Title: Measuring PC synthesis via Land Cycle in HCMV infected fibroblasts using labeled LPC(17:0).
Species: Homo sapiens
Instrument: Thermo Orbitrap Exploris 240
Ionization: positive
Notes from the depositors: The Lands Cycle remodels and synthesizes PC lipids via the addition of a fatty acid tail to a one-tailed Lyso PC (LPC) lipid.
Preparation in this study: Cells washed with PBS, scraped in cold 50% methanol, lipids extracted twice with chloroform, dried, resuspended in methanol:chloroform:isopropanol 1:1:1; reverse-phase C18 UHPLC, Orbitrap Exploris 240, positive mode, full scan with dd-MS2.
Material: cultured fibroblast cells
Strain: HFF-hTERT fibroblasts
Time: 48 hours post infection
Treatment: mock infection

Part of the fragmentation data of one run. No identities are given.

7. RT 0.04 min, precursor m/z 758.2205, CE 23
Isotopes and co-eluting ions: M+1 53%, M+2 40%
149.0451 132
167.0560 125
183.8105 74
221.0849 220
225.0434 156
239.0954 162
281.0511 479
295.1037 70
299.0618 999
299.0822 98
306.9896 63
341.0186 209
355.0695 432
359.0292 357
415.0367 530
429.0885 652
503.1078 680
758.2244 67

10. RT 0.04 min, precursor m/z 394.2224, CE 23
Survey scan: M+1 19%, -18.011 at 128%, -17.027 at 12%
63.9248 835
67.0323 915
72.9795 911
78.0895 999
284.7778 951
350.4279 986

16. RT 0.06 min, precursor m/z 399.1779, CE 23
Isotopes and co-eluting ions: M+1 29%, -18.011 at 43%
299.2172 25
375.0110 22
382.1711 23
399.1774 999

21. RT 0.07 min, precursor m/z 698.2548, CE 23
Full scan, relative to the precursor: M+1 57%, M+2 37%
149.8434 580
178.2002 613
228.9648 890
363.8820 572
369.1214 999
509.5074 554
513.5927 625
583.8923 617

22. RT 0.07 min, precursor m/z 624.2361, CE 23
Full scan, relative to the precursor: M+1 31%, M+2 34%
88.9781 999
219.8313 821
222.1809 863
466.8637 818

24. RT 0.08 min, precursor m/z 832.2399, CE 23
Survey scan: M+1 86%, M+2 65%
95.9119 104
127.1649 115
221.0852 200
239.0952 180
281.0513 209
299.0621 423
355.0704 999
415.0358 219
429.0907 155
630.5180 132

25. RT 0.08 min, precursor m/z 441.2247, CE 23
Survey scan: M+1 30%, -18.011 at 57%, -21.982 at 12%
69.0290 33
293.3626 31
410.9937 38
441.2247 999

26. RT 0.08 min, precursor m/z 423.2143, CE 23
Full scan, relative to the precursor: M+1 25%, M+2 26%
83.1039 55
128.1438 53
221.9749 61
223.9982 52
228.9655 94
246.2995 63
355.3853 61
423.2146 999

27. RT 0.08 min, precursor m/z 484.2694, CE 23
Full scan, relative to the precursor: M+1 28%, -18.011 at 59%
53.9670 362
101.9451 283
114.0860 301
131.1003 324
228.9653 372
231.0694 294
278.6989 294
301.1871 299
394.3507 301
484.2740 999

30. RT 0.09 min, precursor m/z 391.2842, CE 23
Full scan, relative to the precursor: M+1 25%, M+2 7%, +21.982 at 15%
88.9782 835
148.1092 731
228.9609 999
281.7315 807
308.7010 881
357.8810 776

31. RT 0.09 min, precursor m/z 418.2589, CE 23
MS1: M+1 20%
77.0500 861
103.0017 818
136.0291 729
228.9708 999

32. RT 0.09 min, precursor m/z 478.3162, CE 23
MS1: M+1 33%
54.0641 473
75.0567 512
79.1083 403
129.0385 416
171.1009 422
202.0895 999
228.9608 572
254.7269 453
345.1897 440

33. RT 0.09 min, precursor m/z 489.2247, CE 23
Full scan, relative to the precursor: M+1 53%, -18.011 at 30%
68.9152 46
75.0709 59
179.2014 49
202.0894 95
228.9681 94
324.9425 49
489.2251 999

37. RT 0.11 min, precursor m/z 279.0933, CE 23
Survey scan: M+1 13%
50.3353 55
50.7212 62
52.4208 52
54.7403 57
68.2940 59
77.0716 50
102.7318 52
104.3957 56
121.7779 59
198.9310 58
225.5158 56
279.0936 999

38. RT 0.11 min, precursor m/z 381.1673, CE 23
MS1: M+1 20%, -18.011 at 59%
67.9077 50
111.9163 57
145.9069 43
151.8461 56
263.8387 48
361.0937 49
381.1672 999

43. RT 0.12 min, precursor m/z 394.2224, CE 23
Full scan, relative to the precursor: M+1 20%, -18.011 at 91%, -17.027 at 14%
59.0638 803
149.9815 709
174.8776 999
229.2121 815
243.2579 844

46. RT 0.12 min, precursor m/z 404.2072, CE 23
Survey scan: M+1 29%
54.9791 626
75.6409 614
79.2441 711
103.3667 644
162.2990 671
186.8741 625
202.0895 999

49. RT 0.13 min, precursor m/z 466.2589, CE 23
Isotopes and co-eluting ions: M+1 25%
69.9840 815
88.9781 999
120.0317 744
169.1916 745
400.1288 856
448.3058 768

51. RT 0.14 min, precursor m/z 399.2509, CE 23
60.9886 751
74.0009 738
77.9739 905
96.9913 728
105.0297 720
202.0515 831
228.9647 999

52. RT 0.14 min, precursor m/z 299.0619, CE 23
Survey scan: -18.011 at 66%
65.8949 541
225.1280 999
299.0617 748

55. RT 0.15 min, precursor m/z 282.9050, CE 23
83.5977 384
149.3930 374
202.0895 828
228.9628 999

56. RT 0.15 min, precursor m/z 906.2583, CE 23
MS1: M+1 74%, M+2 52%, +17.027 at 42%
202.0895 999
228.9626 665
239.0951 546
260.9980 467
322.9358 474
346.8042 482
415.2184 459
429.0903 659
495.2440 602
594.7318 460
868.9206 539

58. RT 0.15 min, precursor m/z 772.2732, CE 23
80.9480 999
95.0452 753
123.8889 718
207.8353 729
216.0680 670

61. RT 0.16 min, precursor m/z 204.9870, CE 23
67.0337 109
88.9783 152
173.1316 125
197.7845 117
204.9869 999

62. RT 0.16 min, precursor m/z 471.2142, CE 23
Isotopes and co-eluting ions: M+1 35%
52.0698 143
113.1032 141
228.9622 242
281.2075 138
471.2152 999

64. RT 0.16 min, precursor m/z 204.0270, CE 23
88.9784 185
132.9940 138
164.1139 143
186.9598 147
204.0270 999

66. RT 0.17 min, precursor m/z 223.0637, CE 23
58.3303 196
58.4361 199
62.1060 183
73.2845 224
73.8691 226
78.1141 197
94.6733 225
223.0637 999

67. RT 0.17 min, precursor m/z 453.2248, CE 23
56.9265 217
57.0131 167
89.0358 229
92.9823 202
97.0475 191
228.9657 249
367.1910 222
413.2893 226
453.2253 999

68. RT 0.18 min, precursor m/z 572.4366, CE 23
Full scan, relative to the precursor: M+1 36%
63.0024 999
71.0770 887
117.8829 968
137.9226 947
139.0619 883
284.1788 984
327.0442 891

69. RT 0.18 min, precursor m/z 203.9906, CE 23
74.0698 116
88.9782 138
111.8549 137
119.8388 144
129.9943 122
164.0342 123
165.0695 116
179.9153 126
203.9909 999

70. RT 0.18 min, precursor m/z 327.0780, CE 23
67.0100 301
203.9268 304
327.0784 999

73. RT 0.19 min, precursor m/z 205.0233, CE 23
56.0725 115
68.9525 104
87.9958 87
88.9781 170
205.0230 999

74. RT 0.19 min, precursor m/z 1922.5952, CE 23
194.5203 558
202.0893 999
217.9106 552
338.2124 594
392.0730 643
433.5300 530
481.2638 538
744.2578 528
917.4365 665
1464.7054 627

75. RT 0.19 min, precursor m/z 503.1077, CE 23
98.9397 286
149.0446 315
186.1996 260
196.0987 249
201.9584 270
239.0953 309
281.0513 376
291.0660 244
299.0616 999
415.0367 666

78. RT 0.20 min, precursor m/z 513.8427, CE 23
54.5470 664
79.8699 711
91.3558 642
228.9715 999

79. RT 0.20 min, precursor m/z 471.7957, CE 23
64.0185 609
79.0543 578
95.0403 575
100.0646 583
202.0895 999
225.9573 552
239.1665 543
290.3452 560
294.3645 657
294.7516 623
347.0483 660

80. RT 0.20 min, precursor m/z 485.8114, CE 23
97.9957 995
102.0917 921
115.0951 994
153.1675 999
386.8563 956
387.7151 976

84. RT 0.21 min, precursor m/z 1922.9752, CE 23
170.5089 718
228.9628 999
360.2981 775
488.7234 908
1104.6981 724

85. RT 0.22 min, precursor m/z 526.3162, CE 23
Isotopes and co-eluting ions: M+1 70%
145.9821 826
158.8937 853
184.9947 999
269.6977 876

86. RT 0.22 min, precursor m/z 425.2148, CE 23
77.0736 211
112.9198 211
131.9624 237
174.8295 224
202.0894 420
304.3323 210
425.2152 999

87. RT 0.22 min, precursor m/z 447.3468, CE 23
59.9383 331
73.0386 298
73.0569 327
79.9608 313
87.9820 301
189.8213 457
202.0896 580
228.9592 999
228.9745 613
329.7607 354
348.0407 347
376.9514 343
429.1454 354

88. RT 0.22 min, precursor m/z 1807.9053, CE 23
202.0894 999
298.3669 657
308.0323 664
370.2822 632
415.9738 724
808.5919 876
1062.9539 664

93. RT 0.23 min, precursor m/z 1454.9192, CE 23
199.8968 813
591.5657 858
732.5352 909
959.8300 839
1005.0623 999

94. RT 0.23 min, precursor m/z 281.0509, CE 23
65.0004 173
92.8771 237
151.1817 184
202.0776 999
228.9601 174
240.1214 181
281.0509 547

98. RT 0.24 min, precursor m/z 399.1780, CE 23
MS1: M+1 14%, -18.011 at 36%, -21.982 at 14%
76.0183 19
81.0112 18
89.9063 22
102.1301 21
132.1426 23
136.1311 21
150.0648 23
192.8779 18
202.0774 117
215.1443 18
232.1476 19
275.0797 23
290.2766 22
399.1776 999

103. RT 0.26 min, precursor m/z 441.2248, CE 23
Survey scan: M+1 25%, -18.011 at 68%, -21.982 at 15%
58.0661 31
129.9003 35
202.0779 200
228.9688 54
356.2675 39
364.8336 38
441.2246 999

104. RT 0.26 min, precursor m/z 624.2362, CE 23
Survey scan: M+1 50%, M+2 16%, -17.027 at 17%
82.3295 196
87.8590 196
114.2113 181
202.0778 999
228.9649 331
384.1159 180

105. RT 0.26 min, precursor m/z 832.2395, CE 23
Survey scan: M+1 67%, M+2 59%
104.1082 81
146.9453 74
149.0446 110
155.8975 87
202.0779 479
203.0833 91
215.1615 85
221.0851 164
239.0952 192
247.3055 95
281.0520 126
299.0625 342
341.0180 96
355.0699 999
429.0910 143

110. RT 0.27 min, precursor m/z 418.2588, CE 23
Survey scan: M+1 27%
55.9115 204
68.0353 205
88.9779 205
112.1274 185
137.9865 232
172.9785 187
202.0779 999
243.0669 212

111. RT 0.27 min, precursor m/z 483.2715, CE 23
116.9974 191
177.1131 165
196.0602 193
202.0778 999
276.8206 174
305.7504 158
390.2963 167

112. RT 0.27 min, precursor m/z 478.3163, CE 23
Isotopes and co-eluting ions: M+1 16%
77.0356 152
202.0777 999
203.1390 144
347.2532 154
406.3953 144

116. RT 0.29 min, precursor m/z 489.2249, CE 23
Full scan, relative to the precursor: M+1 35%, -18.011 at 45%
52.9728 48
54.0240 47
120.8720 70
400.9839 61
489.2246 999

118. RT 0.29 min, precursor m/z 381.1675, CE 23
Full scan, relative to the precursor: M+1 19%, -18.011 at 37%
202.0894 106
327.8199 49
371.1477 55
381.1670 999

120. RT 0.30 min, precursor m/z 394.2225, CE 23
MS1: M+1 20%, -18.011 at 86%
88.9781 999
142.0298 655
194.0102 686
221.0593 664
345.7022 680

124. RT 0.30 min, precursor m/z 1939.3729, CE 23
499.5907 954
516.7661 826
524.4327 861
819.9114 961
1333.6285 999
1519.2115 979
1622.4634 967

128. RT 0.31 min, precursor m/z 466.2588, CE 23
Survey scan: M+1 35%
78.0753 999
152.8539 927
156.9658 941
228.9730 914
230.2529 799
375.1808 998

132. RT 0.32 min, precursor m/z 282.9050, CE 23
73.1064 209
197.9431 216
228.9663 999

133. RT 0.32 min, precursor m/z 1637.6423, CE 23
166.4589 604
202.6129 573
215.6973 591
228.9632 999
258.3399 528
365.1540 620
472.0738 510
631.3998 506
891.9249 610
1349.3621 709

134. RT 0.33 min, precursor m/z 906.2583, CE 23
355.0712 999
429.0909 814
485.1094 363
806.7714 455

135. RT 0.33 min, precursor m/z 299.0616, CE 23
52.0662 632
131.1466 662
142.1529 585
299.0622 999

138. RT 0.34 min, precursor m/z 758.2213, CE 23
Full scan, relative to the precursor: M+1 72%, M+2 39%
149.0451 154
167.0555 103
202.0893 71
221.0847 183
225.0434 112
239.0953 204
281.0506 404
295.1040 70
299.0618 999
341.0180 112
355.0690 430
359.0287 460
369.1210 88
415.0366 392
429.0882 651
503.1071 508
666.9377 65
758.2225 72

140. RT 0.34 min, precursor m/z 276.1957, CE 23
179.1653 588
184.0730 550
193.9584 589
202.0894 999
234.1859 938
273.2743 594
276.1959 756

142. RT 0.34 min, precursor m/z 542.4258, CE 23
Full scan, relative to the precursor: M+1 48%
179.0448 908
284.8826 999
460.1774 885
533.0013 920

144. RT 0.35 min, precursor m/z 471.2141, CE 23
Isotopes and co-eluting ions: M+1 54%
121.0469 179
176.0709 181
311.8295 175
351.9044 183
471.2143 999

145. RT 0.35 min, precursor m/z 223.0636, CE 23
149.1562 164
202.0894 253
205.1216 187
223.0636 999

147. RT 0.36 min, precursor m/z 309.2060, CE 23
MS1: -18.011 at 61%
61.9346 814
64.7018 831
73.1226 785
91.8099 752
103.2899 744
156.2553 750
186.2541 759
202.9854 999

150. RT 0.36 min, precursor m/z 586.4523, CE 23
119.9339 511
148.9164 546
163.1888 563
186.9885 557
228.9686 999
236.1657 612
274.0726 624
277.8918 584
299.3062 486
301.0475 603
308.7497 578
553.7618 560

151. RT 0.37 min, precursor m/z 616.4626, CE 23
65.2940 782
73.4456 999
85.5262 799
111.3368 863
115.2513 830
193.9339 873
263.5937 873
322.6290 835
456.8707 906

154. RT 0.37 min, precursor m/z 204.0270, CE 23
103.9244 135
161.9173 118
202.0894 202
204.0268 999

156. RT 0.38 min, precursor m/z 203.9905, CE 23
46.0260 141
121.8391 143
203.9904 999

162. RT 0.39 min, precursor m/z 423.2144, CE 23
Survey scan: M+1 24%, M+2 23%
78.9624 61
88.9783 106
271.7865 58
423.2137 999

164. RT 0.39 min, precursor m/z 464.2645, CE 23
70.8969 901
88.9782 772
101.0134 788
143.8375 841
216.7884 836
228.9647 999
357.2725 798
391.9162 852
415.8282 877
447.0606 916

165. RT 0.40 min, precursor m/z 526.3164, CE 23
59.0142 501
202.0893 999
265.8310 505
269.8880 535
285.3169 499
285.9772 526
301.3469 465
468.0672 533

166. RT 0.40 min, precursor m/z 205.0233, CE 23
88.9782 250
152.0749 73
205.0233 999
